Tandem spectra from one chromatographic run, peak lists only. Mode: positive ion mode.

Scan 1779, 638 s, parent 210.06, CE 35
175.04 71
192.92 999

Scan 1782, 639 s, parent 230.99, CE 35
71.16 184
87.15 74
125.13 59
142.17 131
143.11 999
171.08 101
185.17 232
187.07 143
203.16 122
212.95 346

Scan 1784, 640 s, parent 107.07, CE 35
89.03 999

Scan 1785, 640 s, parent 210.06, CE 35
175.10 60
192.87 999

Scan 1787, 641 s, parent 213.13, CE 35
89.02 75
107.06 999
167.19 27
194.98 116
195.97 42

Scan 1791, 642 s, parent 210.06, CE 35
174.93 70
192.90 999

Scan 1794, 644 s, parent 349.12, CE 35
171.02 26
199.06 53
217.04 999
331.08 39

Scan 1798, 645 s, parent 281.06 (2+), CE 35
85.03 64
131.04 573
243.02 107
249.04 415
258.01 55
263.29 61
272.07 999
300.22 80
301.05 485
431.12 339

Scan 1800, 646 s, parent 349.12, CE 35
199.14 59
217.04 999
331.12 51

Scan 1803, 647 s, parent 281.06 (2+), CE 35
85.07 64
131.09 581
243.04 104
249.08 427
258.07 63
263.14 71
272.09 999
301.08 523
430.31 64
431.12 337

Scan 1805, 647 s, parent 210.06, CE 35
174.99 67
192.89 999

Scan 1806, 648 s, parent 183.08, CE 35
137.11 38
138.13 242
166.04 999
167.04 25

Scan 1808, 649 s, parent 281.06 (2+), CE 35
85.01 77
131.08 704
249.01 458
249.89 135
258.05 73
263.09 117
272.02 999
272.86 325
301.06 581
431.07 333

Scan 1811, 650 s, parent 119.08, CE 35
73.19 999
91.00 115

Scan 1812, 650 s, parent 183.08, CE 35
137.11 37
138.14 230
166.04 999

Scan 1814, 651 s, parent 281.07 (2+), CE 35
84.98 69
131.07 532
243.02 85
249.11 437
263.12 97
272.09 999
273.18 95
300.20 60
301.06 488
431.08 269

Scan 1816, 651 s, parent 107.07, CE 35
60.99 400
79.05 33
88.98 999

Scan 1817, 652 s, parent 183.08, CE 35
137.00 34
138.08 233
166.04 999
167.14 21

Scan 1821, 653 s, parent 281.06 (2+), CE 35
131.02 551
243.04 100
249.05 407
258.06 71
263.07 87
272.11 999
300.21 73
301.07 509
430.18 61
431.10 327

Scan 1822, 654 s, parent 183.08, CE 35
137.14 35
138.12 244
166.03 999
167.14 25

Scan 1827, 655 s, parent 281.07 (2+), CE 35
85.10 52
131.02 505
243.02 83
249.09 398
258.03 53
263.11 97
272.12 999
300.09 60
301.12 465
431.14 300

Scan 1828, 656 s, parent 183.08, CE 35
137.09 31
138.09 229
166.08 999
167.06 21

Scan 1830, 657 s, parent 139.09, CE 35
111.00 35
121.11 999

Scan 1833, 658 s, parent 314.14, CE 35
117.06 85
134.99 998
254.22 31
278.00 20
278.85 201
295.20 29
295.91 209
296.82 999
305.04 21

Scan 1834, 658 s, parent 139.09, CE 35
111.13 31
121.03 999

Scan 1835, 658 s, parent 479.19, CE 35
137.11 31
147.10 30
165.11 163
182.12 56
183.14 999
293.12 21
331.15 182
461.19 32

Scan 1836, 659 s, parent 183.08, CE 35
137.13 30
138.11 232
166.06 999
167.05 24

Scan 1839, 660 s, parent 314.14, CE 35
117.13 79
135.06 999
254.27 26
278.03 38
278.87 220
295.83 173
296.82 977

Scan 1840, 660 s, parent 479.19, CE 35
137.15 23
147.03 35
165.10 144
183.02 999
331.04 154
461.04 21

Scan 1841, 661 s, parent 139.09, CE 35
110.96 28
121.11 999

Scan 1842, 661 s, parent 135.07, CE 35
71.02 398
89.03 487
93.07 103
106.55 23
107.17 369
117.02 999

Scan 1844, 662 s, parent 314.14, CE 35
117.13 71
135.03 999
278.12 30
278.93 156
295.18 66
296.12 170
296.79 756

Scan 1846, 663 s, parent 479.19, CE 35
137.08 23
147.04 39
165.04 164
183.03 999
331.10 137

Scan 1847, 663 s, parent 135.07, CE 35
71.02 365
89.09 520
93.15 92
107.02 362
117.05 999

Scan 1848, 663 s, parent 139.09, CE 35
111.05 22
121.07 999

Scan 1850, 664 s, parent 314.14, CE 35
117.09 70
135.08 999
278.01 23
278.84 190
295.15 59
295.77 37
296.66 918

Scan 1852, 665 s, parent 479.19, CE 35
137.05 26
147.02 32
165.05 153
182.24 52
183.09 999
293.15 22
331.10 144
461.13 22

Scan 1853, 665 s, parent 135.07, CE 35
70.98 352
88.94 460
93.00 91
107.13 334
117.01 999

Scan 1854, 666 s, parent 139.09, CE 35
121.11 999

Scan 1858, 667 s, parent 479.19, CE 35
137.05 33
147.11 53
164.99 163
182.18 47
183.08 999
293.19 32
331.00 196
460.96 36

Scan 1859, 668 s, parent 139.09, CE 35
111.08 24
121.07 999

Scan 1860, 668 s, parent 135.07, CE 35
71.06 291
74.99 24
78.99 20
88.94 505
93.10 127
107.10 513
116.99 999

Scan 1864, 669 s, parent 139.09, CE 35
121.05 999

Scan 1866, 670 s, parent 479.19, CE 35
137.06 34
147.09 38
165.11 161
182.52 118
183.17 999
293.10 55
331.05 397
461.10 57

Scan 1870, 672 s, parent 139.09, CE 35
121.03 999

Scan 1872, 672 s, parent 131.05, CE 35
85.04 999
103.01 26
113.11 31

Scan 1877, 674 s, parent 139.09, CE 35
121.13 999

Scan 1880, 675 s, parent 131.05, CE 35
84.04 134
85.01 999
86.08 72
103.00 27
112.98 43

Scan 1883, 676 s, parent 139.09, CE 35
121.08 999

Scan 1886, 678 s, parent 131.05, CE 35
84.04 135
85.04 999
86.10 67
103.10 30
113.05 29

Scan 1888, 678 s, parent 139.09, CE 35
111.07 23
121.07 999
122.04 21

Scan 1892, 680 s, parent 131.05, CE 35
84.00 120
84.97 999
86.11 67
103.09 26
113.01 27

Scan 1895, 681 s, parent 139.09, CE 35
121.08 999

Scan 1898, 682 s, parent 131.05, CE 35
84.09 144
85.01 999
86.07 55
103.10 22

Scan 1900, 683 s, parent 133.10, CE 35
87.05 999

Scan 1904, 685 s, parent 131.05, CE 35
84.10 137
85.02 999
86.02 71
103.12 22
113.09 25

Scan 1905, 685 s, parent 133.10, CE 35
87.09 999

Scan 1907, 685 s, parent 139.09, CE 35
111.01 27
121.07 999
122.06 22

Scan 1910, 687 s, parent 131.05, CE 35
84.04 149
85.04 999
86.12 83
103.08 26
113.01 26

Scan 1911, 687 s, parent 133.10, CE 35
87.13 999

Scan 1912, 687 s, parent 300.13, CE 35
103.07 151
121.00 998
281.61 74
282.25 215
282.95 999

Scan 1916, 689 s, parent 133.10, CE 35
86.21 56
87.06 999
88.10 30

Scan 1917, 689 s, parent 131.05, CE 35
84.99 999
103.10 25

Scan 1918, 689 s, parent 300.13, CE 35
103.17 140
121.03 910
282.02 114
282.84 999

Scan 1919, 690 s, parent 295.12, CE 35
119.01 559
131.01 259
135.13 36
149.07 999
245.10 88
247.08 44
249.04 273
259.04 32
263.01 104
277.06 630

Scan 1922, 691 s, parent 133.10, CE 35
86.26 81
87.08 999
88.06 40

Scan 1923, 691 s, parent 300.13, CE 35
103.15 150
121.03 999
282.05 179
282.84 986

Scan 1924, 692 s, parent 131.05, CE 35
84.98 999
103.17 22
113.05 26

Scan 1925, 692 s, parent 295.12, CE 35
119.00 579
131.01 279
135.10 30
149.06 999
165.09 31
245.07 91
247.18 28
249.03 218
263.14 109
277.05 537

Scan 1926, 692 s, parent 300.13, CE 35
103.00 161
121.02 999
122.01 75
282.25 227
282.97 889
283.99 171

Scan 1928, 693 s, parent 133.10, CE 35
86.21 54
87.11 999
88.06 38

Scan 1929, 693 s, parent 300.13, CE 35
103.15 149
121.08 913
282.07 148
282.84 999

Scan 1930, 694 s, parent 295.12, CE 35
119.02 529
131.02 238
135.10 21
149.05 999
165.16 32
245.11 88
247.12 42
249.15 207
262.99 102
277.08 521

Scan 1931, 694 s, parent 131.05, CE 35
85.00 999
103.13 25
112.96 28

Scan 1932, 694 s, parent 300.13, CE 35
103.01 169
121.02 999
122.11 70
281.40 42
282.24 169
282.91 973
283.89 212

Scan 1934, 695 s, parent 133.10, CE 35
86.26 66
87.08 999
88.07 38

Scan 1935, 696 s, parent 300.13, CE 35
103.15 132
121.03 999
282.13 190
282.89 991

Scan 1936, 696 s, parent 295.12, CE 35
119.06 549
131.06 281
135.09 20
149.07 999
165.04 36
245.08 83
247.15 41
249.17 154
263.12 93
277.09 472

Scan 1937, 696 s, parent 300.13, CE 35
103.09 154
121.04 936
122.10 64
255.18 23
282.00 90
282.85 999
283.96 208

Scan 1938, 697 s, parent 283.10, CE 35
103.00 226
120.98 999
134.19 305
135.12 49
210.19 42
211.24 86
241.14 49
247.14 59
264.74 91
265.35 186

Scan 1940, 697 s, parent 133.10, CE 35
87.03 999
88.05 38

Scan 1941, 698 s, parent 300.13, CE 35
103.14 163
121.07 999
282.24 239
282.90 936

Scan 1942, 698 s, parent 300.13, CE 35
103.10 165
120.96 999
122.04 99
282.23 281
282.91 895
283.98 201

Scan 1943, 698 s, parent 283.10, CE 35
103.06 210
121.07 999
134.09 171
135.14 50
166.96 44
210.19 37
211.15 58
237.16 49
265.14 316
267.09 37

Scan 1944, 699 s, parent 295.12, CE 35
119.05 595
131.06 234
149.06 999
165.17 33
245.18 77
247.18 49
249.11 181
259.12 24
263.17 105
277.05 490

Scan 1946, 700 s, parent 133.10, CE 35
87.00 999
88.04 33

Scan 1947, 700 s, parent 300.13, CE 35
103.05 152
121.08 872
282.74 999

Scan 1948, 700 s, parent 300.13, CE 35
103.07 145
121.00 996
122.06 94
282.11 177
282.93 999
283.97 197

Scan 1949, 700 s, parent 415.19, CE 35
133.06 999

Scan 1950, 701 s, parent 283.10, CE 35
103.02 211
120.99 999
134.14 126
135.18 27
211.16 50
237.02 34
247.32 48
265.14 254
266.39 28
267.00 37

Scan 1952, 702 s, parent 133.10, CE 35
86.11 39
87.08 999
88.07 32

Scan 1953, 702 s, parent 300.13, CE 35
103.02 145
121.00 999
282.31 361
282.91 851

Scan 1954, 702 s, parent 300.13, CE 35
103.02 140
120.98 866
122.10 76
197.00 24
255.16 24
281.26 22
282.79 999
283.98 168

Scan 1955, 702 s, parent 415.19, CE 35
133.08 999

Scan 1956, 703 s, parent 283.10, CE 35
103.03 178
121.12 999
134.04 154
135.04 32
210.12 28
211.16 68
247.19 27
254.91 28
265.24 216
267.10 38

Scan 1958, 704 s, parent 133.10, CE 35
86.26 66
87.06 999
88.15 36

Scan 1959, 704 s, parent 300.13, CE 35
103.18 149
121.01 999
282.20 223
282.90 897

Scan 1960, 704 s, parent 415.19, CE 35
133.05 999

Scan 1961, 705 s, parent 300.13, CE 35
103.06 145
121.00 999
122.09 82
255.05 25
282.31 262
282.97 860
283.97 192

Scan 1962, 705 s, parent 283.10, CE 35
103.06 258
121.09 999
134.09 154
135.17 32
211.22 66
241.02 21
247.27 47
265.10 232
266.95 62

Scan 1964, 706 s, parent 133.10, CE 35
86.24 52
87.09 999
88.17 43

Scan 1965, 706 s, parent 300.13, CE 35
103.06 131
121.05 999
282.30 326
282.91 815

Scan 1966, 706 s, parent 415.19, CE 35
133.17 999
282.83 21

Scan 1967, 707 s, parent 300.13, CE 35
103.08 148
120.98 999
122.02 82
282.05 91
282.86 977
283.99 200

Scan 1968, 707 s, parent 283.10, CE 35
103.05 268
120.98 999
134.17 187
135.08 34
211.26 101
237.03 35
247.27 60
265.13 257
267.01 40
274.26 79

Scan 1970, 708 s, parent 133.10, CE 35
86.22 34
87.09 999

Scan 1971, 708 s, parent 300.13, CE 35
103.08 139
121.04 993
282.04 145
282.76 999

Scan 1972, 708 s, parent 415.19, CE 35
133.08 999

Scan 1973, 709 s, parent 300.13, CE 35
103.11 143
121.01 982
122.05 95
282.03 149
282.83 999
283.85 262

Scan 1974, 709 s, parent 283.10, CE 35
103.03 232
121.03 999
134.18 190
135.24 53
167.09 36
211.14 50
237.06 54
247.21 69
265.17 271
267.06 55

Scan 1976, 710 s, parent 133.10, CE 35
87.03 999
88.08 38

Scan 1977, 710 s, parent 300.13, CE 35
103.09 141
121.04 999
282.23 259
282.87 944

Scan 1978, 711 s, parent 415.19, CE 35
133.08 999

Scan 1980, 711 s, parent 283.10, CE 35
103.06 247
120.95 999
134.08 415
135.17 110
211.23 142
237.28 74
247.17 136
265.14 559
267.14 117
274.18 81

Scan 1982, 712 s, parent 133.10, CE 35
86.25 65
87.07 999
88.13 41

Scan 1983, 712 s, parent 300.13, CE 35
103.03 133
121.01 888
281.60 43
282.79 999

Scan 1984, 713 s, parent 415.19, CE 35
133.07 999
397.06 28

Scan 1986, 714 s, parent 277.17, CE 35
101.10 999
115.05 258
169.03 30
187.11 74
259.02 82

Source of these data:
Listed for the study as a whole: Physcomitrium patens, blank sample
Acquired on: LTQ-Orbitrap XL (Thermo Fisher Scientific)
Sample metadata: strain: Gransden; organism: Physcomitrium patens; treatment: 15N treatment
Data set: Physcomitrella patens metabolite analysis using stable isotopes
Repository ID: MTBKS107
